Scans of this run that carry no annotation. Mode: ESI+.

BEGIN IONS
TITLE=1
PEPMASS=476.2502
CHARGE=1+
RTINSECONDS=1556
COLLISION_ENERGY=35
458.7446 100
440.8791 41
175.1636 34
193.1114 28
211.0014 25
457.4005 8
456.3775 6
423.1760 5
439.9196 5
END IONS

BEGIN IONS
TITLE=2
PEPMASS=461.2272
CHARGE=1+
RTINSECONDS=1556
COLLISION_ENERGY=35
443.1780 100
175.1300 46
213.0839 35
193.0897 25
451.8498 25
425.0618 13
441.3516 12
431.2697 9
211.1800 8
392.3176 8
415.2065 8
422.8589 8
357.1033 7
433.1854 6
417.2711 5
437.9207 5
450.9437 5
185.1640 4
END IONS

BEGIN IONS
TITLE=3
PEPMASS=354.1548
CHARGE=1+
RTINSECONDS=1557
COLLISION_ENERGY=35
336.0729 100
337.0997 5
189.1763 5
207.0717 4
130.0148 4
END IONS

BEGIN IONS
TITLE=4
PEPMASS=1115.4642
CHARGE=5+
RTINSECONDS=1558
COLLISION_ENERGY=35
1353.3256 100
1352.4625 85
1368.8160 49
1332.4948 46
1081.3293 45
1357.0421 42
1365.0110 39
1331.4845 35
1369.5308 31
1365.6433 29
1371.5458 28
1327.9515 26
1348.7085 26
1097.1486 25
1328.5834 25
1324.6543 24
1336.1272 23
1279.8198 23
END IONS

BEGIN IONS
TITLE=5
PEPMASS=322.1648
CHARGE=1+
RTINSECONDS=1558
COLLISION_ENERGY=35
214.1118 100
175.0948 74
304.1679 60
228.0536 31
276.1281 22
148.1284 14
286.1022 6
130.1039 6
196.0568 5
209.9655 4
END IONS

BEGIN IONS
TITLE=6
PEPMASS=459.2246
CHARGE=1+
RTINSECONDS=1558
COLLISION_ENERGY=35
441.1708 100
211.0885 57
175.2130 27
193.1178 25
209.0225 16
423.1852 14
450.2200 13
440.3824 12
191.0636 10
427.7940 10
439.1589 8
442.2360 5
133.1481 5
421.1910 4
415.5017 4
249.0227 3
END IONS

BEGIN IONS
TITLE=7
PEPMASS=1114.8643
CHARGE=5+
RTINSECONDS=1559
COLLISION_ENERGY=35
1352.5953 100
1331.8882 40
1368.4944 31
1081.3735 29
1330.7389 26
1097.0632 25
1364.7441 22
1348.1066 20
1357.0859 18
1327.4924 18
1361.6451 17
1353.8478 17
1365.4524 16
1363.9916 15
1356.3688 15
1351.3597 14
1360.6558 14
1278.6935 13
END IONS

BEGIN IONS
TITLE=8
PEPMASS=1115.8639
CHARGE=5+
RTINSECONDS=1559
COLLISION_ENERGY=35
1353.3918 100
1352.3420 33
1366.3214 30
1081.4116 26
1369.3342 25
1348.0581 23
1355.0247 23
1328.3485 22
1332.7037 22
1357.6637 21
1331.7157 21
1350.2178 20
1368.2505 19
1354.2885 17
1365.4886 17
1095.8595 17
1279.0204 16
1086.6481 16
END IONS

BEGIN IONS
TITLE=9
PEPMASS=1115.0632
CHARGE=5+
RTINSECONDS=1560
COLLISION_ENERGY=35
1352.9204 100
1352.1598 76
1081.4177 63
1364.4153 48
1365.2723 46
1356.9874 45
1368.6934 42
1330.7836 31
1332.3268 31
1279.0035 30
1348.6403 30
1328.0687 29
1367.9890 26
1360.9574 26
1370.9803 24
1336.6125 24
1095.3435 23
1347.7694 23
END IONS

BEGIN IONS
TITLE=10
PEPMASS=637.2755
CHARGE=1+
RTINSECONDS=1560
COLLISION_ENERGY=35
619.2261 100
609.3030 31
618.4925 25
617.2346 14
608.4844 8
591.3231 4
474.3037 4
470.2861 4
500.2031 4
END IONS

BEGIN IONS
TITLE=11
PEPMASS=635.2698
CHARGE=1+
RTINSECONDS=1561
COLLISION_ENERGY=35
617.2028 100
607.2678 40
606.3747 9
589.3151 7
468.2269 4
472.3639 4
498.1128 3
END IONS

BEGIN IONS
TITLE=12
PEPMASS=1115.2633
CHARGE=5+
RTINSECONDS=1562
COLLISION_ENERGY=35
1353.5138 100
1352.4620 87
1366.4165 49
1327.7365 40
1369.2106 39
1331.7738 38
1365.1675 37
1328.7965 32
1082.1721 31
1332.7081 30
1081.3131 29
1354.3666 28
1357.6766 28
1324.9857 27
1279.8101 26
1371.2012 26
1092.6691 26
1320.6954 25
END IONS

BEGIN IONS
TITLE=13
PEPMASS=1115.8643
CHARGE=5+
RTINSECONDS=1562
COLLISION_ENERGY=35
1352.9116 100
1365.8208 50
1082.0143 40
1369.5643 39
1353.9039 36
1279.5059 33
1357.5599 31
1331.8588 31
1348.7999 30
1356.6127 29
1328.1373 26
1368.7538 22
1081.3206 21
1097.6069 20
1324.7166 20
1361.5155 20
1364.8837 19
1337.1056 17
END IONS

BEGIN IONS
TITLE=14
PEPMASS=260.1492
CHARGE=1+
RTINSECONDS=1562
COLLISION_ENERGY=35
148.0748 100
129.9866 86
241.9948 34
END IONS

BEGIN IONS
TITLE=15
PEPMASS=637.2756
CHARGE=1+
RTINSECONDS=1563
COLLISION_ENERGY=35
619.2703 100
609.2394 46
618.5156 30
608.4777 14
617.3067 12
591.3174 6
500.2282 4
470.2806 4
474.1685 3
END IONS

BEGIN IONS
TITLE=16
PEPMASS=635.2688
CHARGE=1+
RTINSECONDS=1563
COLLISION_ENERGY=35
617.3060 100
607.2426 54
616.6893 12
606.4406 12
589.2039 7
468.0356 5
472.2682 4
498.1528 3
END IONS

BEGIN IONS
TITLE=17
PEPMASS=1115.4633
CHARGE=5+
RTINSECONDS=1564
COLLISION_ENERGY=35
1353.4594 100
1081.4630 45
1369.6646 41
1352.2327 39
1331.9435 36
1365.2151 35
1328.6946 28
1368.7947 28
1370.6437 26
1082.2346 26
1357.2743 25
1354.7549 24
1349.1355 24
1332.9784 23
1279.5450 22
1313.5328 20
1086.2374 19
1324.8788 19
END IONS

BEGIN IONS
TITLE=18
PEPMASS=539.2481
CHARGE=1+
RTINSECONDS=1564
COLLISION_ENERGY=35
291.0755 100
273.2116 17
521.1493 15
503.2149 7
255.2217 6
520.4544 5
END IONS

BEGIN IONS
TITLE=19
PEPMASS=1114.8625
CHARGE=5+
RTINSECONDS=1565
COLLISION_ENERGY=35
1352.5776 100
1368.7714 39
1081.3241 33
1279.1836 28
1356.6375 25
1336.2633 22
1327.2683 22
1364.6982 21
1331.3718 20
1347.7660 18
1324.1525 16
1371.2130 16
1328.1011 16
1351.7328 15
1365.5195 14
1288.3517 13
1097.0066 13
1332.1888 13
END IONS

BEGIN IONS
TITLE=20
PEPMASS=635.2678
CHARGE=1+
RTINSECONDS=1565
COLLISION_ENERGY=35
617.2355 100
607.1524 52
589.2436 7
468.1354 6
472.1465 3
END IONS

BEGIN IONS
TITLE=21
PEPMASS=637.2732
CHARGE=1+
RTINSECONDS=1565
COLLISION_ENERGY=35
619.2382 100
609.2339 40
618.4371 25
617.3278 12
608.4500 12
591.1606 6
470.2355 5
500.2390 5
482.1631 3
END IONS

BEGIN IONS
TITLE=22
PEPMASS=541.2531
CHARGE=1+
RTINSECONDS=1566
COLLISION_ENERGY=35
293.1482 100
523.1599 22
291.0963 21
273.1592 19
292.2061 13
522.2210 7
505.1166 7
255.1894 6
521.3793 4
275.1187 4
274.2405 3
END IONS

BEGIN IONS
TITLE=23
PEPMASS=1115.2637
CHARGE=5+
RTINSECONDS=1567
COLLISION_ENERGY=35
1353.0358 100
1369.0004 37
1081.2573 32
1352.1711 28
1348.4384 27
1357.2286 26
1364.4250 25
1365.3434 25
1328.4189 21
1356.2479 20
1097.0125 18
1278.9009 18
1371.7277 17
1324.2019 14
1330.8972 14
1368.2367 14
1086.0513 14
1279.6890 13
END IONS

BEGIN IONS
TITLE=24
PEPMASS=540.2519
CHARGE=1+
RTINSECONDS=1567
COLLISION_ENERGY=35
292.1519 100
291.2032 83
522.2434 49
274.2762 23
504.0841 17
273.1785 16
478.3195 10
496.3770 9
531.4350 8
426.1361 7
520.1862 6
521.3216 6
530.7370 6
508.1546 4
524.0416 3
454.2146 3
END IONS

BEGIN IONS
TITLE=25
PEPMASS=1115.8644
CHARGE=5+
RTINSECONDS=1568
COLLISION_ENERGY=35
1352.9448 100
1353.8516 61
1357.0297 41
1365.5477 40
1368.9178 40
1328.0753 34
1082.0419 33
1279.5454 29
1081.3287 28
1349.0756 28
1369.7318 26
1331.8977 25
1323.9824 24
1337.0858 24
1324.9791 23
1331.2062 22
1364.5404 22
1332.7745 21
END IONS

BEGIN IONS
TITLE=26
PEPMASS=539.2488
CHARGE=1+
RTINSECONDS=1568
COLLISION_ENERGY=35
291.0874 100
273.1507 14
520.7970 7
503.0699 5
255.2934 3
END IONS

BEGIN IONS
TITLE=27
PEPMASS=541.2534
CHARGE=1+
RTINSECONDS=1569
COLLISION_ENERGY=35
293.1662 100
291.1008 23
292.2917 18
273.1547 17
523.2095 16
522.0787 7
255.1967 5
505.3204 5
275.2928 4
END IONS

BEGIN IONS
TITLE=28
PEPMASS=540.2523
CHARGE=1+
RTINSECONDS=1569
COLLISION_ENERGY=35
292.2489 100
291.1638 61
522.2658 50
274.2687 20
504.2466 18
496.1375 14
273.1984 13
530.7388 11
507.9713 9
478.2540 6
256.3082 6
475.2429 5
494.0278 5
479.4012 4
501.9081 4
456.2261 4
520.2233 4
393.2025 4
END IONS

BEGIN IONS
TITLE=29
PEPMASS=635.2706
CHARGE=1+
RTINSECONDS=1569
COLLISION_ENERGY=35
617.1919 100
607.1437 19
589.2269 5
472.1553 4
468.3658 4
END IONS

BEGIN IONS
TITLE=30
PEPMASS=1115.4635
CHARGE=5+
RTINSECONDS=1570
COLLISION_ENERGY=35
1353.5509 100
1352.7211 94
1365.0603 74
1369.3749 56
1332.1080 44
1356.6971 41
1368.6832 40
1328.1500 38
1336.7788 35
1081.7389 33
1097.4082 27
1324.1002 27
1279.9458 27
1366.0026 26
1360.8990 25
1086.3677 24
1332.8905 24
1331.3381 24
END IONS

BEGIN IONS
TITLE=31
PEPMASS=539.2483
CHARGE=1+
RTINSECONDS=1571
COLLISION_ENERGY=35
291.0771 100
273.1955 14
520.7317 8
503.0665 4
END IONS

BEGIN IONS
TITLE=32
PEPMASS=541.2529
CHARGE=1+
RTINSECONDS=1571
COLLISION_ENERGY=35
293.2449 100
523.0056 22
291.0809 20
273.1507 17
292.1490 15
505.0082 8
275.1999 8
522.1784 6
255.1980 5
497.2366 4
531.6127 3
521.4056 3
END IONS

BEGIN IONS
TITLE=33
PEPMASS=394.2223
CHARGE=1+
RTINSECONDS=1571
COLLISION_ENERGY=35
376.1520 100
247.2397 11
348.2044 11
265.2083 3
END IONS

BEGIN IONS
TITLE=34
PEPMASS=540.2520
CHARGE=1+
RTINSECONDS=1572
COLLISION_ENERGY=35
292.1727 100
522.2251 67
291.0714 65
504.0882 17
531.5109 12
274.3011 12
520.1513 8
256.1473 6
496.1097 5
393.3297 5
444.3851 4
502.1845 4
530.6662 4
478.2166 4
494.7347 3
378.3255 3
521.3305 3
423.9742 3
END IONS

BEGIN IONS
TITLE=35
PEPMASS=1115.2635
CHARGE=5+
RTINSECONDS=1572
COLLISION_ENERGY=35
1352.9784 100
1352.1437 47
1369.3058 38
1327.8950 37
1365.4858 36
1348.3798 36
1080.9771 29
1332.1863 28
1364.6803 27
1368.4146 27
1279.8680 25
1082.7715 23
1320.6046 23
1081.7881 23
1324.7865 23
1357.2240 23
1356.5553 21
1336.4220 20
END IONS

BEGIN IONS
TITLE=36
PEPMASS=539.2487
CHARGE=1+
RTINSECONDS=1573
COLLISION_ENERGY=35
291.1082 100
273.1327 15
520.9506 7
520.0837 5
503.1368 5
255.1894 4
END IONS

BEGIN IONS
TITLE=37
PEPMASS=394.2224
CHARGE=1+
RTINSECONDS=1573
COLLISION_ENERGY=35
376.1941 100
247.2169 11
348.2628 11
265.2065 4
END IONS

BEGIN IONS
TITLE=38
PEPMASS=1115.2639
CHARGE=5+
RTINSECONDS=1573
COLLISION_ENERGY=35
1352.3588 100
1353.1737 86
1368.9354 74
1365.2512 63
1356.9933 60
1081.5649 53
1332.4301 48
1331.3802 45
1095.1328 37
1327.7458 37
1080.9117 33
1321.1854 31
1348.0654 30
1097.0894 30
1330.4235 29
1364.2378 27
1360.5109 25
1279.0509 25
END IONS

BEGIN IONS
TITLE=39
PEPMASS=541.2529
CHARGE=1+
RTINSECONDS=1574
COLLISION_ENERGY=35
293.2366 100
275.2091 23
523.2855 21
273.1821 19
291.2167 16
522.6235 15
532.0797 11
505.1180 7
497.3941 6
255.2678 6
457.2294 5
199.1416 4
479.1346 4
215.1376 4
209.1198 4
496.5770 3
END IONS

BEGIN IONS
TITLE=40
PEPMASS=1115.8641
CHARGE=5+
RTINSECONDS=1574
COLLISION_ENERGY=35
1352.6337 100
1369.4279 79
1365.2655 65
1353.2618 63
1356.8962 59
1353.8895 57
1081.9218 42
1348.5203 42
1280.0107 40
1331.2621 36
1332.0154 34
1328.1270 32
1366.0618 30
1361.6146 30
1082.6504 29
1323.8533 28
1349.6195 27
1327.2321 25
END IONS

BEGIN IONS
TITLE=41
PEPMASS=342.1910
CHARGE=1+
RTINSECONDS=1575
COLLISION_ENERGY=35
324.1275 100
177.1327 31
195.0887 28
148.0928 21
296.1865 20
325.2278 13
130.0336 11
213.1681 10
313.1445 8
212.0732 8
159.1927 8
312.1243 7
306.1871 7
272.2259 6
278.2649 4
210.9820 4
178.2276 4
297.2246 3
END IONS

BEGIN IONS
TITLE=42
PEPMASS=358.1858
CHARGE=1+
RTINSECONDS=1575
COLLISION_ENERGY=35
340.1210 100
210.9912 19
312.1675 13
229.1333 5
END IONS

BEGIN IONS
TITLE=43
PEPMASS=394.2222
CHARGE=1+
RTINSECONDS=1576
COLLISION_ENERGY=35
376.1822 100
247.2246 11
348.2432 11
265.1681 4
END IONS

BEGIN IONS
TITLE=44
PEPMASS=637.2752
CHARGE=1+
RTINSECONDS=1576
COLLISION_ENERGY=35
619.1578 100
609.2333 16
617.2529 10
470.2765 4
END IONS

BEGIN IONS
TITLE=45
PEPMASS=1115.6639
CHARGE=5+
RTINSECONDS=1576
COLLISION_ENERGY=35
1353.0833 100
1369.0151 68
1352.2782 55
1364.9894 52
1331.9521 49
1081.7378 42
1328.5677 42
1365.9850 40
1357.4928 37
1336.6542 36
1356.5415 36
1332.7880 32
1280.0753 31
1331.1042 30
1353.9176 28
1327.6886 27
1279.0814 27
1348.2885 26
END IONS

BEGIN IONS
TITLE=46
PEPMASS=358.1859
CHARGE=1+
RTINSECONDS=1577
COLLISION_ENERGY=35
340.0548 100
210.9944 18
341.1177 14
312.1502 13
229.0085 4
END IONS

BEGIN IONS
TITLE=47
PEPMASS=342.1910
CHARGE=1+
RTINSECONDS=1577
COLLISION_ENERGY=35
324.1153 100
177.1164 30
195.1993 23
296.1885 22
148.0744 19
213.1943 11
130.0069 11
159.1377 7
306.1955 7
272.0759 7
312.2967 5
END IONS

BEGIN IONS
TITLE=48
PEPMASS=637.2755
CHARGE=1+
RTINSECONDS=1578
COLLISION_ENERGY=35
619.1432 100
617.2484 10
609.3779 10
470.2870 5
608.7222 4
END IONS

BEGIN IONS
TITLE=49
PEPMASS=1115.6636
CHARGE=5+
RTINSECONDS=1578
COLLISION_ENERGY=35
1353.2870 100
1369.3397 54
1328.4237 41
1365.3445 36
1352.5912 34
1082.1726 34
1357.0568 31
1351.9438 26
1330.9764 26
1348.4546 25
1081.3247 24
1313.4465 20
1279.5542 20
1331.8663 19
1095.4454 18
1327.3273 18
1368.4843 18
1361.3190 17
END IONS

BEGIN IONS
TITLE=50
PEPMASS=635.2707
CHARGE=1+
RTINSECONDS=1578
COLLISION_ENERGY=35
617.1841 100
607.3271 12
468.2688 6
589.2980 4
END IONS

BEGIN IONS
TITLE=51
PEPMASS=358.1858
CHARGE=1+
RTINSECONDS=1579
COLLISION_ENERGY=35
340.1150 100
210.9974 20
312.1645 14
341.1251 13
229.0219 5
END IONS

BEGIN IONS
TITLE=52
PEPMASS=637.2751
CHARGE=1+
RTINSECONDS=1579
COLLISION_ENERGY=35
619.2436 100
618.4659 19
617.2534 12
609.2346 8
470.2826 4
482.1606 3
END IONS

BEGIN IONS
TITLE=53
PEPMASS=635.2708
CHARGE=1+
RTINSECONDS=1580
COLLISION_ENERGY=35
617.2081 100
607.2672 7
468.1753 5
589.1848 3
END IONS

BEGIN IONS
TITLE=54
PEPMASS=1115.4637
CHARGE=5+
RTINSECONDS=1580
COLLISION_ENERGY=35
1353.2415 100
1352.6239 67
1364.9808 51
1369.3866 43
1327.8002 42
1081.2512 41
1357.2290 40
1279.8901 40
1348.7734 36
1331.7815 33
1368.7738 33
1360.9373 27
1351.8007 26
1328.7864 25
1332.7843 25
1082.1215 24
1365.9358 24
1356.5331 23
END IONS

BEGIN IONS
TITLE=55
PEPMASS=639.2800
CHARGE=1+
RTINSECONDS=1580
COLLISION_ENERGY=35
621.2822 100
619.3414 15
620.4228 15
611.2650 6
618.7348 6
470.2536 4
END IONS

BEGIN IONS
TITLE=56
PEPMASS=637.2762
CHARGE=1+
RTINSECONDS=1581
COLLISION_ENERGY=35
617.2267 100
619.3062 80
618.3420 49
620.2151 29
468.2291 7
607.1574 5
470.2106 5
609.2440 4
472.3047 3
591.2863 3
END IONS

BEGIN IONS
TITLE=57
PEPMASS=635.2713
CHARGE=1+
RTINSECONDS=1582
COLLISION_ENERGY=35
617.2328 100
468.2032 5
607.2773 5
END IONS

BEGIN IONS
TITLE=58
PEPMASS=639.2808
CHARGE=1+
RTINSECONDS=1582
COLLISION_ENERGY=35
621.2922 100
620.5287 21
619.4461 18
618.7614 7
470.3453 4
611.2418 4
END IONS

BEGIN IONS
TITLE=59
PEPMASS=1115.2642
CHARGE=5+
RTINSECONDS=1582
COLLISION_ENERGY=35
1352.8296 100
1365.5107 40
1081.3729 38
1356.8279 32
1368.8401 31
1364.4143 31
1332.4956 24
1331.1859 23
1328.2104 23
1279.4268 21
1348.1564 20
1082.2896 18
1369.6484 18
1327.0181 16
1089.2515 15
1095.3787 15
1351.4865 15
1335.3652 14
END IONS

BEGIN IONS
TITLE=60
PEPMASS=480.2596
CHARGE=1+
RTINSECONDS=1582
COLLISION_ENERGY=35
444.2001 100
462.1458 72
310.1603 25
418.2207 22
271.2591 10
362.2572 8
436.3580 8
461.4524 7
243.2554 5
426.1325 4
315.1495 4
435.7318 3
402.0882 3
215.2200 3
END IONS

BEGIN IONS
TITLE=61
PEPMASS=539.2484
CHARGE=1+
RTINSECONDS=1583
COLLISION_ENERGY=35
291.0841 100
273.1796 22
521.0270 11
255.1989 4
197.1469 3
END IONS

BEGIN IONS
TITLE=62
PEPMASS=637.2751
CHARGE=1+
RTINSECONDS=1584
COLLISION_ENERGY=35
619.2534 100
618.4276 28
617.2378 14
470.3085 5
609.2118 3
591.3893 3
END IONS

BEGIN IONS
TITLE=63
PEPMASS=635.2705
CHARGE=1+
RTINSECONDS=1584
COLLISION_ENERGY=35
617.1918 100
468.1752 6
607.3021 3
END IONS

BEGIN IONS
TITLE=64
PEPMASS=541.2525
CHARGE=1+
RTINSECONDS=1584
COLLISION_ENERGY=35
293.1311 100
523.1667 32
292.3546 28
291.1273 25
273.1628 23
275.3181 10
522.5488 6
199.1923 6
255.2461 5
521.7529 5
209.2555 5
274.1685 4
197.1980 4
457.2024 3
END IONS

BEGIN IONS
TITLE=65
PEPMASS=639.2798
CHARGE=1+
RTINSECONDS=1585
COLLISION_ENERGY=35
621.1562 100
619.1830 17
470.1804 4
END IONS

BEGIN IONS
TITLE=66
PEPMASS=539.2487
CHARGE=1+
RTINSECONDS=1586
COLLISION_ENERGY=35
291.1268 100
273.1494 21
521.0298 10
255.3102 4
END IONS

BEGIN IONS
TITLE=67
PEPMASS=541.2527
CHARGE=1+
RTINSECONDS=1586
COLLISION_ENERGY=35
293.0505 100
523.0104 41
273.2015 19
291.0967 17
275.2712 8
255.1845 4
END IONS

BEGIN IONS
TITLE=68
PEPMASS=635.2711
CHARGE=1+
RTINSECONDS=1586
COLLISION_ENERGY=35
617.2253 100
468.2168 5
END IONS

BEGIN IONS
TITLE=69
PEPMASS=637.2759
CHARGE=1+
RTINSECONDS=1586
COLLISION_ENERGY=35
619.1368 100
617.2297 10
470.2227 4
END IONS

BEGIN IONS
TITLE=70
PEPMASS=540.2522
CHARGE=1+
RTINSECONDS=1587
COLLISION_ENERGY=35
292.1465 100
291.1999 54
522.1171 40
274.2849 30
273.1182 17
208.2045 6
197.0983 5
256.1969 5
531.2769 4
520.1550 4
456.2951 3
530.6111 3
504.2751 3
END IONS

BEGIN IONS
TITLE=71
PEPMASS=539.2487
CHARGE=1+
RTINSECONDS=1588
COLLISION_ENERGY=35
291.1256 100
273.1673 22
520.9728 12
255.2316 4
END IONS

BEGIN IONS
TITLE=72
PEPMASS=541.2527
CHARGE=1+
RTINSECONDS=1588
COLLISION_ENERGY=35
523.2289 100
293.2242 86
291.1252 21
273.2113 21
522.6103 14
275.1694 10
255.2852 5
274.3265 5
199.1951 4
457.2263 3
END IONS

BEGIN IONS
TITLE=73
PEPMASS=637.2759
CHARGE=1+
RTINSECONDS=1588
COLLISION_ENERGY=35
619.2444 100
618.5526 14
617.2141 11
470.2892 4
591.4192 3
END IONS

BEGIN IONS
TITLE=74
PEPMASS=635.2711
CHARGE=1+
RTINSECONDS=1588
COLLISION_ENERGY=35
617.2220 100
468.1752 6
END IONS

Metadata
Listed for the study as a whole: Physcomitrium patens, blank sample
Instrument: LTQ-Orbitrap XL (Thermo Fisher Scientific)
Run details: strain: Gransden; tissue: gametophore; organism: Physcomitrium patens; treatment: 18O treatment
Project: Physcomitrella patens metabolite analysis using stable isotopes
